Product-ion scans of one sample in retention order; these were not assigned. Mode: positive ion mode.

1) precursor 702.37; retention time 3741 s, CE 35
667.664 999
660.298 482
594.307 430
581.137 316
273.292 201
504.525 145

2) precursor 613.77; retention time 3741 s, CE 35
577.012 999
498.922 932
447.701 866
572.183 801

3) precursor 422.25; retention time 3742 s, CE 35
390.688 999
405.294 942
387.136 882
337.180 743
404.400 688
394.108 674
380.955 396
260.157 388
373.227 348
386.074 332
270.945 269
378.405 252
352.139 232
322.248 213
331.062 211
187.142 209
297.296 203
269.221 192
133.106 188
213.109 168
233.100 154
355.239 153
288.716 145
332.148 140
294.135 134
298.820 127
333.386 110
241.053 92
361.350 87
261.224 83
374.324 78
201.126 72
247.194 65
350.873 59
141.100 40

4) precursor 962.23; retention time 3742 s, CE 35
340.290 999
717.835 956
627.711 696
944.721 213

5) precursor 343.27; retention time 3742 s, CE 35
325.222 999
307.365 35

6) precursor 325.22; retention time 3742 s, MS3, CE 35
307.175 999
279.025 706
297.117 526
219.050 490
224.932 430
198.937 327
211.450 320
265.426 259
305.351 166
200.898 102
114.770 102
118.915 95
247.255 77
130.757 77
262.050 69
138.818 68

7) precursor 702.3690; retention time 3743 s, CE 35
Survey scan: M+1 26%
206.957 999
657.935 621
659.545 338
523.022 234

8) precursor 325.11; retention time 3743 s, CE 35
269.208 999
268.103 496
307.176 378
289.065 144
212.181 56
235.152 50
199.053 42
237.171 42
203.151 33
224.926 30

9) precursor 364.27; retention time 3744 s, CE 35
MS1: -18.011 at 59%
346.256 999
347.148 826
329.176 362
185.067 329
169.019 320
322.707 312
297.106 301
203.057 276
286.915 268
305.140 261
315.324 257
321.085 237
302.241 206
251.114 198
289.286 191
320.202 163
333.303 151
326.134 113
154.845 105
135.143 97
237.276 97
220.009 96
301.200 90
300.137 76
274.282 67
112.993 67
176.143 55
274.975 43
318.997 39
213.085 36
306.366 32

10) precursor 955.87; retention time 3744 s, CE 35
939.696 999
917.052 495
872.205 424
412.109 283
880.386 206
576.634 190
857.761 177
701.046 142
891.509 136
886.730 108
730.961 105
850.451 76
463.182 65

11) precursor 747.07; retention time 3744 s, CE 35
395.500 999
429.463 374

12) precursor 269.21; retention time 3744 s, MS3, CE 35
213.175 999
212.053 178
173.763 36
210.690 34
185.027 34

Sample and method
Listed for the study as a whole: food metagenome, blank sample
MS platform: LTQ-FT (Thermo Fisher Scientific)
This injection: organism: food metagenome; food: Lactic acid bacteria beverages
Dataset: Untargeted metabolome analysis of foods using LC-MS (1)
